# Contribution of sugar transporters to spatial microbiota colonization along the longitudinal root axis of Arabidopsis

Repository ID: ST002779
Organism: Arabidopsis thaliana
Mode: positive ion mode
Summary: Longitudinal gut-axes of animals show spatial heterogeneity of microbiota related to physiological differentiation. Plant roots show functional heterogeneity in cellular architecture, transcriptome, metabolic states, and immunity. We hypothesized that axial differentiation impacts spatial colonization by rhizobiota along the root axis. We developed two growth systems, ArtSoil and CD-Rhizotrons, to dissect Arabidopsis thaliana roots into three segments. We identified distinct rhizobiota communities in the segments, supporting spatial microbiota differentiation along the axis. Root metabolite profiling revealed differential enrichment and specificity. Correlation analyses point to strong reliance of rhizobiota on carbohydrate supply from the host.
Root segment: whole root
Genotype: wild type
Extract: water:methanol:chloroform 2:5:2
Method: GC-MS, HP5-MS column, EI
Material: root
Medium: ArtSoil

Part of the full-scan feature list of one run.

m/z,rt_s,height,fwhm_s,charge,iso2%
102.072,700,3.8e3,2,-,-
118.069,700,3.2e3,2,-,-
184.047,702,3.8e3,2,-,-
69.072,702,3.2e3,3,-,-
272.133,702,2.8e3,2,1,16
117.044,705,5.5e3,1,-,-
130.037,708,8.7e3,2,-,-
131.074,708,5.4e3,2,-,-
128.057,708,3.3e3,3,-,-
69.043,708,2.8e3,2,-,-
159.100,708,2.2e4,2,1,8
116.059,708,1.1e4,2,-,-
74.049,708,8.8e3,4,-,-
100.060,708,3.0e3,3,-,-
73.127,708,3.4e3,4,-,-
244.092,708,2.9e3,2,-,-
306.160,709,1.4e4,2,1,17
205.114,709,7.5e3,2,1,-
234.118,709,6.7e3,2,1,-
133.039,709,3.2e3,2,-,-
143.067,709,3.0e3,3,-,-
191.098,709,3.4e3,2,-,-
217.115,709,1.3e4,2,-,-
218.118,709,4.3e3,1,-,-
133.034,710,3.3e3,3,-,-
299.082,710,3.0e3,2,-,-
75.107,710,4.7e3,12,-,-
155.094,710,4.4e3,2,-,-
117.068,711,2.8e3,1,-,-
211.008,712,9.6e3,4,-,-
217.115,712,1.2e4,2,1,-
283.067,712,2.9e3,4,1,15
133.021,714,3.6e3,3,-,-
156.089,714,9.2e3,2,-,-
342.162,715,1.7e4,1,1,17
239.064,715,1.3e4,2,1,12
369.090,715,2.9e3,2,1,20
244.127,717,4.1e3,3,-,-
207.040,717,2.8e3,4,-,-
217.115,718,1.5e4,1,-,-
218.115,718,3.7e3,1,-,-
309.181,719,2.7e3,2,-,-
174.100,723,1.8e4,2,1,9
158.073,723,1.8e4,2,-,-
133.051,723,1.4e4,1,-,-
133.020,723,1.4e4,1,-,-
221.093,723,1.0e4,1,-,-
130.083,723,9.9e3,1,-,-
214.080,723,8.8e3,1,-,-
61.014,723,6.9e3,2,1,-
134.048,723,5.7e3,44,-,-
202.115,723,5.6e3,1,-,-
113.069,723,4.8e3,2,-,-
150.056,723,4.7e3,1,-,-
186.068,723,4.0e3,2,-,-
276.121,723,3.7e3,2,1,-
203.104,723,3.5e3,1,-,-
220.111,723,3.2e3,1,-,-
159.081,723,3.1e3,2,-,-
218.116,723,2.5e4,1,-,-
204.105,723,2.0e4,2,1,10
140.058,723,1.9e4,1,1,-
258.108,723,1.7e4,1,1,10
133.037,723,1.5e4,2,-,-
132.038,723,8.6e3,2,-,-
245.133,723,8.6e3,1,-,-
320.165,723,7.8e3,1,-,-
72.041,723,7.6e3,2,-,-
274.138,723,7.3e3,1,1,-
219.117,723,6.9e3,1,-,-
114.076,723,5.8e3,1,-,-
117.038,723,5.2e3,1,-,-
112.061,723,4.8e3,1,-,-
101.067,723,4.2e3,1,-,-
98.047,723,3.1e3,1,-,-
189.086,723,3.0e3,2,-,-
103.017,723,3.0e3,2,-,-
151.046,723,2.9e3,1,-,-
186.066,724,4.2e3,2,-,-
217.115,724,1.0e4,2,-,-
146.087,724,3.8e3,2,-,-
126.026,725,2.7e3,2,-,-
267.096,726,1.2e4,2,1,13
223.105,726,9.1e3,2,1,-
193.074,726,4.6e3,1,1,-
282.120,726,2.8e3,1,-,-
193.076,726,5.0e3,2,-,-
262.175,726,3.0e3,2,-,-
126.021,727,2.9e3,59,-,-
81.067,729,9.3e3,2,-,-
109.093,729,5.8e3,2,-,-
121.105,729,3.4e3,2,-,-
103.061,729,3.3e3,3,-,-
83.077,729,2.2e4,2,1,-
80.053,729,2.2e4,2,-,-
108.085,729,2.2e4,2,-,-
94.069,729,1.8e4,2,-,-
67.057,729,1.6e4,2,-,-
69.072,729,1.6e4,2,-,-
170.106,729,1.5e4,2,1,6
93.073,729,1.5e4,2,-,-
218.111,729,1.5e4,1,1,10
185.130,729,1.3e4,2,1,-
134.101,729,1.2e4,2,-,-
136.117,729,1.2e4,2,-,-
97.093,729,1.1e4,2,-,-
122.101,729,1.0e4,2,1,-
95.087,729,8.9e3,2,-,-
91.058,729,8.6e3,2,-,-
192.127,729,8.1e3,2,1,-
87.030,729,5.6e3,2,-,-
119.090,729,4.8e3,2,-,-
153.079,729,4.6e3,2,1,-
68.059,729,4.2e3,2,-,-
120.088,729,2.8e3,2,-,-
89.045,729,2.7e3,2,-,-
130.067,732,3.4e3,1,-,-
217.115,733,5.5e3,2,-,-
197.118,733,8.8e3,2,1,-
86.045,733,4.8e3,2,-,-
100.060,733,3.0e3,2,-,-
286.187,733,2.7e3,2,1,13
333.150,733,4.7e3,1,1,-
89.045,733,4.2e3,2,-,-
285.072,734,3.8e3,2,1,15
226.135,735,4.0e3,2,1,9
117.041,735,1.4e4,2,1,8
257.203,735,7.6e3,2,1,8
129.043,736,5.1e3,2,-,-
211.009,736,3.4e3,3,-,-
323.198,739,7.8e3,2,1,11
133.044,742,3.4e3,3,-,-
221.093,743,2.1e4,2,1,13
281.062,743,2.1e4,2,1,15
401.001,743,2.0e4,2,1,31
267.010,743,8.0e3,2,1,-
326.980,743,7.1e3,2,-,-
415.052,743,6.8e3,2,1,30
207.041,743,4.5e3,5,1,19
384.970,743,3.7e3,2,-,-
69.034,743,8.3e3,2,-,-
231.132,743,7.9e3,2,1,10
189.084,743,4.8e3,2,1,-
117.041,743,3.6e3,2,-,-
83.017,743,2.8e3,2,-,-
333.151,743,2.7e3,2,-,-
217.115,743,6.3e3,2,-,-
218.113,743,2.9e3,2,-,-
157.077,743,2.8e3,2,-,-
105.037,747,2.7e3,5,-,-
204.107,749,3.1e3,3,-,-
103.060,750,5.1e3,6,-,-
307.168,750,4.9e3,2,1,13
217.115,751,1.8e4,2,1,-
189.084,751,3.6e3,3,-,-
245.112,751,9.9e3,2,-,-
69.032,751,4.0e3,1,-,-
74.049,752,2.3e4,2,-,-
131.079,752,1.7e4,1,-,-
189.099,752,9.7e3,1,-,-
133.042,752,6.8e3,2,-,-
190.102,752,6.5e3,2,-,-
243.108,752,6.2e3,2,-,-
216.100,752,4.5e3,2,-,-
72.041,752,3.8e3,2,-,-
118.080,752,3.7e3,1,-,-
204.116,752,3.5e3,2,-,-
221.093,752,3.2e3,3,-,-
207.041,752,3.0e3,22,-,-
218.112,753,1.8e4,1,1,10
258.131,753,1.7e4,1,-,-
100.061,753,1.5e4,2,-,-
202.079,753,1.4e4,1,-,-
159.088,753,1.4e4,1,-,-
117.083,753,1.1e4,1,-,-
333.159,753,7.4e3,1,1,-
348.184,753,7.3e3,1,1,17
133.087,753,7.0e3,2,-,-
215.111,753,6.7e3,1,-,-
142.088,753,5.8e3,2,-,-
128.058,753,5.5e3,2,-,-
305.152,753,5.2e3,2,1,-
61.013,753,5.1e3,2,-,-
259.131,753,5.0e3,2,-,-
114.077,753,4.8e3,1,-,-
316.134,753,4.3e3,1,-,-
144.056,753,4.1e3,2,-,-
203.088,753,3.5e3,1,-,-
143.075,753,3.4e3,1,-,-
172.097,753,3.4e3,1,-,-
169.084,753,3.2e3,2,-,-
244.099,753,3.0e3,2,-,-
408.215,753,4.9e3,2,1,21
246.120,753,3.9e3,1,-,-
451.095,753,7.5e3,2,1,20
307.168,754,3.9e3,2,-,-
212.165,756,3.0e3,2,-,-
197.140,756,5.7e3,2,1,-
245.112,756,2.8e3,2,-,-
323.198,757,2.8e3,1,-,-
97.104,757,3.4e3,2,-,-
69.072,757,5.8e3,2,-,-
83.087,757,3.9e3,1,-,-
174.119,757,7.0e3,2,1,9
155.092,759,4.0e3,2,-,-
212.163,759,3.1e3,2,-,-
197.139,759,6.3e3,2,1,-
103.061,762,1.3e4,2,1,11
307.169,762,1.4e4,2,1,-
129.045,762,5.9e3,2,-,-
133.041,762,3.6e3,4,-,-
205.114,762,3.2e3,2,-,-
189.084,762,7.4e3,2,-,-
117.042,762,5.6e3,2,-,-
169.110,762,4.8e3,2,-,-
277.157,762,3.9e3,2,-,-
303.156,762,3.4e3,2,-,-
187.121,762,3.3e3,2,-,-
191.097,762,2.7e3,2,-,-
204.108,762,4.7e3,3,-,-
78.026,764,7.7e3,19,-,-
72.041,764,3.2e3,6,-,-
275.136,764,5.4e3,2,1,15
115.051,764,3.5e3,3,-,-
160.085,764,3.3e3,3,-,-
117.051,764,2.7e3,3,-,-
155.106,764,2.3e4,3,-,-
84.048,764,1.8e4,3,-,-
157.090,764,1.5e4,3,-,-
229.128,764,1.0e4,3,-,-
131.078,764,1.0e4,3,-,-
158.076,764,1.0e4,3,1,-
139.074,764,6.0e3,3,-,-
145.097,764,4.4e3,3,-,-
140.060,764,4.3e3,3,-,-
74.049,764,1.3e4,5,-,-
116.057,764,1.2e4,3,-,-
83.063,764,1.2e4,3,-,-
90.077,764,8.1e3,3,-,-
230.121,765,5.3e3,2,-,-
220.102,765,5.3e3,2,-,-
130.065,765,4.8e3,2,-,-
166.075,766,4.5e3,2,-,-
255.118,766,2.7e3,2,-,-
224.100,766,5.1e3,2,-,-
199.133,766,3.1e3,1,-,-
181.098,766,2.8e3,2,-,-
277.208,767,2.1e4,2,1,7
292.232,767,9.1e3,2,1,7
221.141,767,5.0e3,2,1,-
101.045,767,3.0e3,2,-,-
129.043,767,2.1e4,2,-,-
217.114,767,7.6e3,2,-,-
288.132,767,6.8e3,2,1,13
306.161,767,7.5e3,1,-,-
307.164,767,3.4e3,2,-,-
218.115,767,2.8e3,2,-,-
155.052,768,1.1e4,2,-,-
110.026,768,4.0e3,2,1,-
275.170,768,9.0e3,1,1,-
100.025,768,3.3e3,8,-,-
171.100,768,3.1e3,2,-,-
117.045,768,3.2e3,2,-,-
123.121,769,5.4e3,2,-,-
69.072,770,5.3e3,2,-,-
83.086,770,4.9e3,2,-,-
143.058,770,3.1e3,2,-,-
97.104,770,2.2e4,2,1,-
231.131,770,6.5e3,2,-,-
137.137,770,3.8e3,2,-,-
81.072,770,3.6e3,2,-,-
67.056,770,2.8e3,2,-,-
109.104,770,2.8e3,3,-,-
160.085,770,1.2e4,2,-,-
189.083,770,1.1e4,2,1,19
321.148,770,6.2e3,2,1,20
277.156,770,1.3e4,2,1,13
293.151,770,3.4e3,1,-,-
161.089,770,3.3e3,2,-,-
105.075,770,3.0e3,2,-,-
299.099,770,2.9e3,1,1,-
133.039,771,3.2e3,2,-,-
345.149,771,4.0e3,2,1,-
232.127,771,3.9e3,2,-,-
255.096,771,3.7e3,2,-,-
309.145,772,7.8e3,2,1,13
381.187,772,3.2e3,2,1,-
174.119,772,3.9e3,2,-,-
307.167,773,3.8e3,2,-,-
319.168,773,3.6e3,2,-,-
101.036,774,4.8e3,2,-,-
332.176,774,3.3e3,1,-,-
129.075,775,1.9e4,1,-,-
117.041,775,1.4e4,2,1,-
129.041,775,1.3e4,1,-,-
133.020,775,1.2e4,1,-,-
143.062,775,1.1e4,1,-,-
243.130,775,1.0e4,1,1,-
171.090,775,9.9e3,1,1,-
133.052,775,9.6e3,1,-,-
103.060,775,8.8e3,2,-,-
81.037,775,7.6e3,2,-,-
155.060,775,7.6e3,2,-,-
317.153,775,5.4e3,1,1,-
75.107,775,5.3e3,20,1,-
69.033,775,5.2e3,1,-,-
142.085,775,4.6e3,2,-,-
130.071,775,4.3e3,2,-,-
245.115,775,4.2e3,1,-,-
89.045,775,3.9e3,2,-,-
113.045,775,3.6e3,1,-,-
127.058,775,3.3e3,1,-,-
169.074,775,2.9e3,1,-,-
221.096,775,2.9e3,1,-,-
103.023,775,6.3e3,2,1,20
161.069,775,6.0e3,1,1,33
260.158,776,3.6e3,1,-,-
295.114,777,1.2e4,2,-,-
207.040,777,1.7e4,2,-,-
295.112,777,1.3e4,2,-,-
341.030,777,6.9e3,2,1,28
326.980,777,3.4e3,2,1,25
370.135,777,2.8e3,2,-,-
281.061,777,1.1e4,2,1,19
369.134,777,6.7e3,2,-,-
208.040,777,3.5e3,2,-,-
217.114,778,9.8e3,2,-,-
191.098,778,5.3e3,1,1,-
127.029,778,3.7e3,5,-,-
156.089,779,3.2e3,5,-,-
155.090,779,5.0e3,6,-,-
197.139,780,9.8e3,2,1,-
212.163,780,4.8e3,6,1,-
147.179,780,3.9e3,2,1,-
204.106,781,3.1e3,2,-,-
78.027,782,7.2e3,6,-,-
147.179,782,3.8e3,2,-,-
131.088,782,3.0e3,2,-,-
127.031,783,3.6e3,8,-,-
117.076,784,7.9e3,2,-,-
147.179,784,4.0e3,2,-,-
243.072,786,2.8e3,1,-,-
299.080,786,2.7e3,2,1,-
131.041,788,2.4e4,3,1,-
145.060,788,7.0e3,2,-,-
87.026,788,6.4e3,2,-,-
150.059,788,6.1e3,2,-,-
151.047,788,4.0e3,2,-,-
119.054,788,4.0e3,2,-,-
65.040,788,3.6e3,2,-,-
131.045,788,2.4e4,1,-,-
206.115,788,2.4e4,2,-,-
100.033,788,2.2e4,2,-,-
74.018,788,2.2e4,2,-,-
203.101,788,1.9e4,2,-,-
317.155,788,1.8e4,2,1,-
153.052,788,1.8e4,2,-,-
133.019,788,1.7e4,1,-,-
63.025,788,1.6e4,2,-,-
185.078,788,1.6e4,2,-,-
78.038,788,1.5e4,1,-,-
160.082,788,1.4e4,2,-,-
143.064,788,1.3e4,2,-,-
229.117,788,1.3e4,2,-,-
422.232,788,1.1e4,2,1,23
207.113,788,1.1e4,2,-,-
142.062,788,1.0e4,2,-,-
62.018,788,1.0e4,2,-,-
221.095,788,9.7e3,2,-,-
144.053,788,9.4e3,2,-,-
104.061,788,9.2e3,2,-,-
159.074,788,9.0e3,2,-,-
114.043,788,8.6e3,2,-,-
88.031,788,8.4e3,2,-,-
306.160,788,8.2e3,2,-,-
90.046,788,8.1e3,2,-,-
158.073,788,7.8e3,2,-,-
291.138,788,7.6e3,2,-,-
115.049,788,7.4e3,2,-,-
99.024,788,7.3e3,2,-,-
113.044,788,6.6e3,2,-,-
126.037,788,6.6e3,2,-,-
61.012,788,6.5e3,2,-,-
134.050,788,6.3e3,3,-,-
140.056,788,6.3e3,2,-,-
64.026,788,5.5e3,2,-,-
395.207,788,5.4e3,2,1,22
170.076,788,5.4e3,2,-,-
305.153,788,5.1e3,2,-,-
175.067,788,5.0e3,2,1,-
93.044,788,4.9e3,2,-,-
161.087,788,4.3e3,2,-,-
81.037,788,4.3e3,2,-,-
105.056,788,4.0e3,2,-,-
230.119,788,3.6e3,2,-,-
86.019,788,3.0e3,2,-,-
222.095,788,2.7e3,2,-,-
207.042,788,5.2e3,3,1,-
72.042,788,4.0e3,2,-,-
83.055,788,3.5e3,2,-,-
